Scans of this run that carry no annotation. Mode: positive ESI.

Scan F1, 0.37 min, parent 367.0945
(185.0385 22)|(187.0305 18)|(277.0442 15)|(307.1062 24)|(308.3520 29)|(309.1038 100)|(330.9230 22)|(340.0704 98)|(341.1073 16)|(349.0114 43)

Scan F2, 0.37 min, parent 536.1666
(149.0449 50)|(167.0551 8)|(223.0633 14)|(281.0510 100)|(299.0615 85)|(326.9653 10)|(341.0157 9)|(344.9750 21)|(359.0233 9)|(415.0370 56)

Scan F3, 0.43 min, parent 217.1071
(55.0868 19)|(118.9313 18)|(129.9466 24)|(134.9477 26)|(139.0388 24)|(155.0289 75)|(173.0388 100)|(175.8209 32)|(199.1156 72)|(200.0399 30)

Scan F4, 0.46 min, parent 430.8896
(208.8231 24)|(267.8248 19)|(307.2156 22)|(318.9745 61)|(320.8843 100)|(341.0431 20)|(342.0347 40)|(343.0653 24)|(385.3253 31)|(386.6677 35)

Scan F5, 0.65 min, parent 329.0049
(174.9318 17)|(176.9072 9)|(250.8623 51)|(252.8924 100)|(255.0806 9)|(269.0477 13)|(283.2052 7)|(284.8893 7)|(310.1472 10)|(311.1940 21)

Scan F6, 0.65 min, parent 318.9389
(205.0822 18)|(211.9312 9)|(214.1008 21)|(219.1126 12)|(259.0430 14)|(269.1420 10)|(273.3178 21)|(283.2833 21)|(300.3281 16)|(301.1065 100)

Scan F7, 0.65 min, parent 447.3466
(140.8794 24)|(289.1128 50)|(307.2574 35)|(375.0274 12)|(384.1440 11)|(387.1527 10)|(412.1238 8)|(429.0143 27)|(430.1910 26)|(431.1827 100)

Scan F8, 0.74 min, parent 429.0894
(271.2921 11)|(315.3885 13)|(318.9775 47)|(331.0209 10)|(341.0764 100)|(348.2123 10)|(358.9357 17)|(369.1536 11)|(371.0519 15)|(411.1177 25)

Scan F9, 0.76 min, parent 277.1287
(110.9456 21)|(151.1228 31)|(165.0082 19)|(179.0594 30)|(197.2485 19)|(201.2328 16)|(203.1211 100)|(215.2392 19)|(240.9508 30)|(259.1959 65)

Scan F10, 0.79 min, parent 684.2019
(229.0845 7)|(341.2611 36)|(355.0569 34)|(427.8989 17)|(429.0872 100)|(441.3615 7)|(586.2753 5)|(596.0502 5)|(640.4929 13)|(667.3372 13)

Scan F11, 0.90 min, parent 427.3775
(111.0896 9)|(129.0673 16)|(185.1474 9)|(203.2415 7)|(267.7466 8)|(269.1921 100)|(287.3089 22)|(297.1741 7)|(315.3223 22)|(409.0336 11)

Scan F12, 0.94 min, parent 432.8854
(169.0372 22)|(274.9786 21)|(320.9824 83)|(322.9486 81)|(359.8755 14)|(388.2384 14)|(397.3668 13)|(414.3348 26)|(415.2368 100)|(416.2153 26)

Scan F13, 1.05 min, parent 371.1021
(111.0924 11)|(146.9793 18)|(241.1190 16)|(259.2245 33)|(268.2937 39)|(283.2089 6)|(311.0529 9)|(327.0945 7)|(353.2761 18)|(355.1402 100)

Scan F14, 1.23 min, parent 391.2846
(113.0554 26)|(149.0648 100)|(167.0696 23)|(169.8698 2)|(261.1465 17)|(279.1356 94)|(297.2163 2)|(333.1010 3)|(373.3258 4)|(374.1313 5)

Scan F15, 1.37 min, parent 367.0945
(171.0558 4)|(238.1522 4)|(263.2791 3)|(275.1630 3)|(289.3375 3)|(307.0383 4)|(309.0436 100)|(337.9710 3)|(340.1490 36)|(349.0975 17)

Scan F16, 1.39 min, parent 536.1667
(147.0666 11)|(149.0450 59)|(223.0636 16)|(281.0513 100)|(299.0620 93)|(341.0178 12)|(344.9749 13)|(359.0265 12)|(415.0371 71)|(503.1075 10)

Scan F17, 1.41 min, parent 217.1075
(111.0440 12)|(155.0703 55)|(173.0808 33)|(205.0661 3)|(217.1073 100)

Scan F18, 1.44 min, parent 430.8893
(208.9445 39)|(209.8390 15)|(310.3772 32)|(314.9047 15)|(318.9455 35)|(320.9055 100)|(341.1227 15)|(342.1204 37)|(343.1352 30)|(413.1317 64)

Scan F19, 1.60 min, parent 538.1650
(281.2257 8)|(283.0651 7)|(285.0556 3)|(299.2103 6)|(301.0081 6)|(431.4515 5)|(480.0021 6)|(505.1510 80)|(520.3683 25)|(521.2311 100)

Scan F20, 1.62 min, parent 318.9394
(137.0430 6)|(216.1225 11)|(235.0521 5)|(237.2042 5)|(258.9580 12)|(259.9745 5)|(273.2600 20)|(274.1064 6)|(283.2229 5)|(301.0734 100)

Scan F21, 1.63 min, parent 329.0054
(85.1205 6)|(138.0302 9)|(174.9224 16)|(185.0204 7)|(209.0614 7)|(251.0649 87)|(253.0337 100)|(255.0695 9)|(268.9579 12)|(311.1978 18)

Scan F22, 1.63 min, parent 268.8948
(128.8850 25)|(141.1228 21)|(155.0045 22)|(186.9612 8)|(190.9702 10)|(209.0744 34)|(223.1832 12)|(233.2621 9)|(251.2349 100)|(252.1113 26)

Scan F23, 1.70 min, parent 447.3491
(85.0761 20)|(141.0184 28)|(289.2394 40)|(307.2186 21)|(404.0952 12)|(429.1461 35)|(430.2659 22)|(431.1388 100)|(432.2167 12)|(438.3884 16)

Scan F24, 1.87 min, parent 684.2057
(341.2806 24)|(355.1689 5)|(429.1059 100)|(475.1355 15)|(488.2624 4)|(489.1908 14)|(501.0459 5)|(599.9080 5)|(639.5617 11)

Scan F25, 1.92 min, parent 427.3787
(111.0323 13)|(129.0584 16)|(185.1409 10)|(269.1564 100)|(287.1615 24)|(297.2857 5)|(315.2367 27)|(369.8138 5)|(383.8702 7)|(409.1821 14)

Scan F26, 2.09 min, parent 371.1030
(111.0691 12)|(128.9829 23)|(146.9990 21)|(183.1048 5)|(241.1983 18)|(259.2358 68)|(265.0826 5)|(311.0114 6)|(353.2506 9)|(355.1363 100)

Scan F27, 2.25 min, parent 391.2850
(71.0588 14)|(113.0288 27)|(148.9538 100)|(167.0755 23)|(260.0811 3)|(261.2194 20)|(279.1161 80)|(331.9990 3)|(359.3059 2)|(374.1702 3)

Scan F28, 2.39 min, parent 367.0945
(227.1887 7)|(237.1820 4)|(253.1775 5)|(277.1693 3)|(307.1583 6)|(309.1003 100)|(331.3246 7)|(340.0768 43)|(347.2006 4)|(349.3297 16)

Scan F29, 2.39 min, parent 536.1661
(149.0448 46)|(221.0838 19)|(223.0648 10)|(281.0515 100)|(299.0618 94)|(341.0187 16)|(344.9758 14)|(359.0271 14)|(415.0374 79)|(503.1048 13)

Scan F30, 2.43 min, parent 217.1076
(129.0201 6)|(155.0708 100)|(157.0901 10)|(158.1242 11)|(173.0232 56)|(194.1794 17)|(199.1635 37)|(199.9984 5)|(203.1121 3)

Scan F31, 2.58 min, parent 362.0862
(135.9899 100)|(232.1592 8)|(242.1068 2)|(302.0770 16)|(318.1744 3)|(319.0931 3)|(321.0915 6)|(323.8917 4)|(344.2152 41)|(345.2838 10)

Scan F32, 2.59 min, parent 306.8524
(153.0228 19)|(167.1196 9)|(197.1939 11)|(219.2687 18)|(245.2539 8)|(263.1418 30)|(263.9879 9)|(271.1491 17)|(289.2433 100)|(290.2646 9)

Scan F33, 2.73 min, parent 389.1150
(216.9299 10)|(230.0402 5)|(311.1502 100)|(315.0208 6)|(326.2690 6)|(333.2276 5)|(357.2674 6)|(371.2744 44)|(372.2970 17)|(379.9317 7)

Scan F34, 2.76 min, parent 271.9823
(89.9829 8)|(154.0439 4)|(156.1869 2)|(225.1768 3)|(226.0936 11)|(227.1182 4)|(237.1360 3)|(253.1949 4)|(254.1727 18)|(255.1104 100)

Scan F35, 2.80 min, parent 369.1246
(116.0706 10)|(160.0428 45)|(161.0465 23)|(162.0386 100)|(176.0706 8)|(217.0643 15)|(218.0678 16)|(219.0592 46)|(222.0378 20)|(337.1033 31)

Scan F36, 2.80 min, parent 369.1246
(116.0360 4)|(159.9957 31)|(160.9911 26)|(162.0137 100)|(208.0904 22)|(209.0704 5)|(210.1307 7)|(234.0914 10)|(337.1769 23)|(351.3040 5)

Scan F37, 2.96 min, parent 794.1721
(350.0657 17)|(429.0938 100)|(588.1991 14)|(608.8214 17)|(713.6084 15)|(716.4164 17)|(720.2227 44)|(749.6915 21)|(775.6529 17)|(777.1793 17)

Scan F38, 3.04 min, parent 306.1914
(115.0889 40)|(125.0931 52)|(143.0569 25)|(169.0284 23)|(215.0489 23)|(232.1965 69)|(243.2340 57)|(261.1220 30)|(288.2650 100)|(289.1574 72)

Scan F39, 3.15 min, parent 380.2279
(97.0903 14)|(115.0583 12)|(267.1086 13)|(283.2084 14)|(299.1202 16)|(306.1269 30)|(317.2142 38)|(335.2943 24)|(362.2084 100)|(363.3650 57)

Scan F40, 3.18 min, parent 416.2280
(123.0282 9)|(202.0590 75)|(216.1022 100)|(284.1656 6)|(298.2099 6)|(353.1931 4)|(371.2646 26)|(397.2544 2)|(398.2489 4)|(399.2904 8)

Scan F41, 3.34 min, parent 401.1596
(119.0491 100)|(123.0417 37)|(137.0575 17)|(181.0838 35)|(195.0995 37)|(197.0788 23)|(239.1257 18)|(253.1413 20)|(269.1366 15)|(327.1780 16)

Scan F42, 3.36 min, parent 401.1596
(136.9652 13)|(195.0621 23)|(197.0840 13)|(211.0643 13)|(253.1187 26)|(265.0967 100)|(269.1444 16)|(313.1736 29)|(327.2571 36)|(383.1967 90)

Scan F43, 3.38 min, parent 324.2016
(159.9350 60)|(193.0681 85)|(208.0827 32)|(242.0673 100)|(265.1231 56)|(267.0928 57)|(289.2037 38)|(292.2739 44)|(306.2292 61)|(307.1805 47)

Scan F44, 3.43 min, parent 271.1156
(82.9418 6)|(113.1163 8)|(122.9605 16)|(124.9408 7)|(137.0335 27)|(139.1177 13)|(170.1914 5)|(171.0991 19)|(197.0805 100)|(253.2585 16)

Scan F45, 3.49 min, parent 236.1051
(97.0884 11)|(114.0912 1)|(138.1279 1)|(150.0316 1)|(177.0551 1)|(178.0628 23)|(179.1068 2)|(190.0630 1)|(219.1021 22)|(236.1049 100)

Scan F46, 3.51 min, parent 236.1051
(97.1014 12)|(154.1029 4)|(159.1126 7)|(179.2081 3)|(188.0721 3)|(191.1631 4)|(203.1990 3)|(218.2598 16)|(219.1803 100)

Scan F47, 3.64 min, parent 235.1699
(121.1181 12)|(165.0297 25)|(174.0780 34)|(179.1143 100)|(179.9887 26)|(189.0843 35)|(204.9594 43)|(207.1418 10)|(215.9035 9)|(219.1382 74)

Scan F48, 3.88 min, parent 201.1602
(58.0405 15)|(74.0521 100)|(102.0494 14)|(138.0705 73)|(156.1513 44)|(168.1671 38)|(171.1390 68)|(173.1982 18)|(183.0682 70)|(184.1650 15)

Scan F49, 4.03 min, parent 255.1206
(122.9647 50)|(137.0384 41)|(138.1650 8)|(140.1068 28)|(181.0601 92)|(195.1053 70)|(197.1568 12)|(199.1966 16)|(209.1573 14)|(237.2759 100)

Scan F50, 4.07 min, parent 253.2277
(122.9936 7)|(153.1398 7)|(177.1966 6)|(193.1065 14)|(195.0473 20)|(207.1412 10)|(211.1630 13)|(217.1410 12)|(235.1364 100)|(236.2450 6)

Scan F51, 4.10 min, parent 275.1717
(110.0630 4)|(140.1437 4)|(198.8015 3)|(201.0469 11)|(215.1083 4)|(231.8339 3)|(240.1329 5)|(254.7473 3)|(275.1737 100)

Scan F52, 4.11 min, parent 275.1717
(59.0816 100)|(107.0382 3)|(211.0953 4)|(215.1680 4)|(229.1693 5)|(233.2328 6)|(240.1112 5)|(247.2073 9)|(257.1184 19)|(258.1631 48)

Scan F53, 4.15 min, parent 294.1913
(99.0601 19)|(101.0669 40)|(121.0111 17)|(122.9864 31)|(181.0989 24)|(220.1894 31)|(231.0466 100)|(249.0677 33)|(276.1843 97)|(277.1631 13)

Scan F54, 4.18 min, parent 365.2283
(161.0948 17)|(195.0947 18)|(252.2162 17)|(291.2742 21)|(301.3070 31)|(302.2477 38)|(308.0750 18)|(320.3197 43)|(333.2113 20)|(347.3000 100)

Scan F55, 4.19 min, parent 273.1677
(123.1486 21)|(137.0267 24)|(138.1059 28)|(140.1767 20)|(141.0928 30)|(199.0956 33)|(213.1407 19)|(227.2516 29)|(255.2464 100)|(256.2411 56)

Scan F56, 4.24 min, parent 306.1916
(169.0053 42)|(185.1498 16)|(187.0354 100)|(197.1687 14)|(224.9920 16)|(243.1229 38)|(261.1356 44)|(271.0490 18)|(288.2265 33)|(289.1540 40)

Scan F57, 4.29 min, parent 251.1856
(59.0560 14)|(116.9946 40)|(122.9862 4)|(135.0070 5)|(175.0701 44)|(193.0966 8)|(209.0634 4)|(233.0752 100)

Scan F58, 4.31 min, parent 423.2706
(157.0764 25)|(181.0716 19)|(240.3001 32)|(292.3046 22)|(347.4017 100)|(360.3192 44)|(363.3387 29)|(365.2783 71)|(378.4585 32)|(405.3350 76)

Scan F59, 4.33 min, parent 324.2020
(140.0632 46)|(152.0397 36)|(173.1272 34)|(193.0941 21)|(264.2007 21)|(265.9672 28)|(279.2530 41)|(289.1766 54)|(306.3763 100)|(307.3271 28)

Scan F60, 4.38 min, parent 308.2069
(97.0885 21)|(101.0640 30)|(154.0883 11)|(179.0987 10)|(234.2081 14)|(245.1687 38)|(252.2429 11)|(273.3174 15)|(290.2712 100)|(291.2591 37)

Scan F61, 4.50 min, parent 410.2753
(97.0795 29)|(101.0412 18)|(123.0184 65)|(139.1081 34)|(141.0542 35)|(295.1979 34)|(329.2616 52)|(347.2531 61)|(365.3473 21)|(392.4128 100)

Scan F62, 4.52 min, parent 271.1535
(113.0597 36)|(139.0447 35)|(155.1388 14)|(170.0677 31)|(197.1634 54)|(225.1831 15)|(235.2499 20)|(239.0745 58)|(253.1971 100)|(254.2667 14)

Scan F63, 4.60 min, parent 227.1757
(127.0955 5)|(137.1335 7)|(139.0012 4)|(167.1543 10)|(169.0381 79)|(181.0735 15)|(185.2187 7)|(191.0879 16)|(209.1084 100)|(210.1991 5)

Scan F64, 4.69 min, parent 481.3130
(156.9955 41)|(181.0688 13)|(353.2820 17)|(361.2223 15)|(369.2188 93)|(387.2716 37)|(405.3104 100)|(421.1428 13)|(423.3383 65)|(463.3574 44)

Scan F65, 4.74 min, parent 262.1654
(91.9500 70)|(94.0053 62)|(132.9929 67)|(149.0618 100)|(237.7495 62)

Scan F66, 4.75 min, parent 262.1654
(99.0292 16)|(113.0340 22)|(115.1362 5)|(126.9893 30)|(185.2251 23)|(217.1402 24)|(220.1177 5)|(227.0562 100)|(244.1827 55)|(245.1604 46)

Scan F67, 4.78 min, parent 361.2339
(197.1330 39)|(213.1479 37)|(255.1663 63)|(269.2214 29)|(287.2041 73)|(298.1948 46)|(316.2683 43)|(329.2184 30)|(343.2016 100)|(344.1933 36)

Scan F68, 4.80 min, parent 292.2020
(113.0480 16)|(131.0958 11)|(169.0024 14)|(209.0456 28)|(218.1442 16)|(229.1596 33)|(247.1199 32)|(264.2310 15)|(274.2990 100)|(275.2039 45)

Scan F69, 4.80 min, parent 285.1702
(137.0598 42)|(151.0754 44)|(151.1483 38)|(165.0912 44)|(183.0652 39)|(197.0804 26)|(211.1696 27)|(239.1643 100)|(267.1589 44)|(285.1672 54)

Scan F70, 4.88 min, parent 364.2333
(95.0505 18)|(97.1197 14)|(101.0595 15)|(111.1278 27)|(113.0026 60)|(290.3535 44)|(301.1973 27)|(319.2964 20)|(346.2265 100)|(347.3433 16)

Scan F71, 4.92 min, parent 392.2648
(99.0564 19)|(113.0174 23)|(123.1096 19)|(148.9846 23)|(280.2165 20)|(292.3355 100)|(295.2499 24)|(329.2126 46)|(374.3152 42)|(375.3174 15)

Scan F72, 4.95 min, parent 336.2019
(99.0330 12)|(101.0231 12)|(131.0942 10)|(139.0473 15)|(220.1227 13)|(262.2313 44)|(273.1610 99)|(291.1970 14)|(318.2464 100)|(319.2599 30)

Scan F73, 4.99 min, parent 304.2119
(99.0433 11)|(113.1092 11)|(139.0910 8)|(141.1480 9)|(185.1472 8)|(237.2265 9)|(259.1637 83)|(269.2705 18)|(286.1318 19)|(287.2419 100)

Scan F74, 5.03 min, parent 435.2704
(321.1224 20)|(322.9501 22)|(329.0690 19)|(372.4004 100)|(375.1541 36)|(377.4555 32)|(389.2024 25)|(390.3459 84)|(417.4755 75)|(418.3353 21)

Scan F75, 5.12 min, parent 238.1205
(98.0962 10)|(156.1384 100)|(180.0786 19)|(238.1205 76)

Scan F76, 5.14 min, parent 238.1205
(97.9328 10)|(109.1043 4)|(140.1025 8)|(160.9830 8)|(162.1984 6)|(178.1917 15)|(180.1431 89)|(205.2291 8)|(220.1764 100)|(221.1823 25)

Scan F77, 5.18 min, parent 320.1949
(99.0358 20)|(115.0134 13)|(126.9734 13)|(157.1370 15)|(185.1525 14)|(227.1223 12)|(245.0785 25)|(285.1501 36)|(302.2836 34)|(303.1961 100)

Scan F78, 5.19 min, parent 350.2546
(97.0649 19)|(131.9552 16)|(149.0608 17)|(191.0982 15)|(216.1239 23)|(266.1508 30)|(292.2027 100)|(296.2835 15)

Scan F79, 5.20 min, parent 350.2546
(112.9715 24)|(122.9478 16)|(155.1774 22)|(250.2088 45)|(276.2140 57)|(287.1472 25)|(292.2285 97)|(332.2148 100)|(333.2731 31)|(335.3250 19)

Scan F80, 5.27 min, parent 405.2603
(216.1574 21)|(304.2718 65)|(325.8815 31)|(342.2505 27)|(345.2141 41)|(347.4068 74)|(359.2938 22)|(360.2860 87)|(387.3924 100)|(388.3868 38)

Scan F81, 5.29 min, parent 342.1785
(112.0846 10)|(122.9961 15)|(140.8270 12)|(250.2385 11)|(279.1873 36)|(282.1793 12)|(297.2823 100)|(307.3105 10)|(310.3779 13)|(324.3745 50)

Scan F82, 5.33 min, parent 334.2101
(111.1178 19)|(112.9390 30)|(171.1337 24)|(250.1732 16)|(251.1818 25)|(260.1236 24)|(271.2311 65)|(289.1590 36)|(316.2625 100)|(317.2274 34)

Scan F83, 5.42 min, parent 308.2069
(101.0135 25)|(107.1481 5)|(155.1580 6)|(250.2094 11)|(262.2645 6)|(263.1580 7)|(273.1439 8)|(290.2801 45)|(291.1364 100)|(293.3182 6)

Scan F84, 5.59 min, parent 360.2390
(123.0478 11)|(139.1622 6)|(156.9499 6)|(197.2080 7)|(279.1853 9)|(297.1915 38)|(315.2365 43)|(325.1000 24)|(342.2199 100)|(343.1379 35)

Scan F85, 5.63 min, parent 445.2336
(255.1414 25)|(313.1641 11)|(329.1699 21)|(341.1064 7)|(371.2131 25)|(385.3218 26)|(400.2712 8)|(413.3155 8)|(427.4600 12)|(429.1896 100)

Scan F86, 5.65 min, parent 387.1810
(104.9966 100)|(118.9547 8)|(126.9549 16)|(233.0837 4)|(245.1088 5)|(263.0747 18)|(265.0349 11)|(271.0934 6)|(281.1010 48)|(369.2324 7)

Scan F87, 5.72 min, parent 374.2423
(123.0359 23)|(291.2090 30)|(300.2719 16)|(311.3574 100)|(314.3896 11)|(318.3221 12)|(329.2641 80)|(339.3979 22)|(356.3821 51)|(357.2944 92)

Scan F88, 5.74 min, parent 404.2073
(157.0393 5)|(267.2736 5)|(307.2088 5)|(325.3244 12)|(341.2529 28)|(344.2891 5)|(359.2658 26)|(369.3183 6)|(386.3155 34)|(387.2375 100)

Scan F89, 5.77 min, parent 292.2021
(113.0079 7)|(127.0540 6)|(163.0952 8)|(209.1289 100)|(218.2257 9)|(247.0467 21)|(250.0614 9)|(256.1953 6)|(274.1771 99)|(275.1351 29)

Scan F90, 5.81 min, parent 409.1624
(292.1762 48)|(293.1813 23)|(332.3136 12)|(333.3130 5)|(349.2892 3)|(360.2918 5)|(361.2454 6)|(364.2325 15)|(391.2851 10)|(392.2777 100)

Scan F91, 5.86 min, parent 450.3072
(122.9939 25)|(363.3533 11)|(387.3619 46)|(392.2133 100)|(399.3284 15)|(404.4001 12)|(405.3046 18)|(415.2240 14)|(432.3502 33)|(433.3510 21)

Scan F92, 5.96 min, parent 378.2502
(102.1274 5)|(262.1182 3)|(277.1552 6)|(292.2021 40)|(304.2021 7)|(332.2334 7)|(360.2282 100)

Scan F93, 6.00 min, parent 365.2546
(320.2026 100)|(347.2818 11)|(348.2667 13)

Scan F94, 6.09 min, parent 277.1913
(123.1437 9)|(149.1195 12)|(203.1338 17)|(205.1643 29)|(217.2562 20)|(219.1309 22)|(221.2084 14)|(231.1556 18)|(235.1184 14)|(259.1941 100)

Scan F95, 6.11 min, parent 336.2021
(85.0540 7)|(252.1278 33)|(273.1816 9)|(276.0110 8)|(277.1523 7)|(280.2485 7)|(291.1956 8)|(308.3120 11)|(318.1897 100)|(319.0905 17)

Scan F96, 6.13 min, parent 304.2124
(98.9755 49)|(99.0802 42)|(113.0596 100)|(121.1013 37)|(145.9623 18)|(171.9360 21)|(211.1327 92)|(220.1088 30)|(220.1451 38)|(281.7274 20)

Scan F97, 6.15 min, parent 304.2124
(111.0672 17)|(113.0291 19)|(127.0388 27)|(141.1160 19)|(211.1418 100)|(237.2127 37)|(251.2737 17)|(269.1680 41)|(286.3257 81)|(287.3212 83)

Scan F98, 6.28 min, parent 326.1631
(219.2004 29)|(238.0344 9)|(243.1151 28)|(263.2531 17)|(266.1700 15)|(281.2871 100)|(290.1971 10)|(294.2908 19)|(308.2273 98)|(309.2509 42)

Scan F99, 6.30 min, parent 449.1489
(283.1755 23)|(284.1495 20)|(344.3044 41)|(362.2573 59)|(386.2650 42)|(391.3073 19)|(393.1318 100)|(404.1436 55)|(431.5156 14)|(432.2738 26)

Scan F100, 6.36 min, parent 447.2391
(181.0624 17)|(289.0928 100)|(384.4030 19)|(387.2627 22)|(388.2139 20)|(389.2735 60)|(402.3343 77)|(429.3345 35)|(430.3174 27)|(431.1721 61)

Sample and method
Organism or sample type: Homo sapiens
Acquired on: LTQ Orbitrap Velos
Method: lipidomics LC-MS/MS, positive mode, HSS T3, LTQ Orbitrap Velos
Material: primary lung fibroblasts
Time: 48 h
Treatment: mock infection (no virus)
Data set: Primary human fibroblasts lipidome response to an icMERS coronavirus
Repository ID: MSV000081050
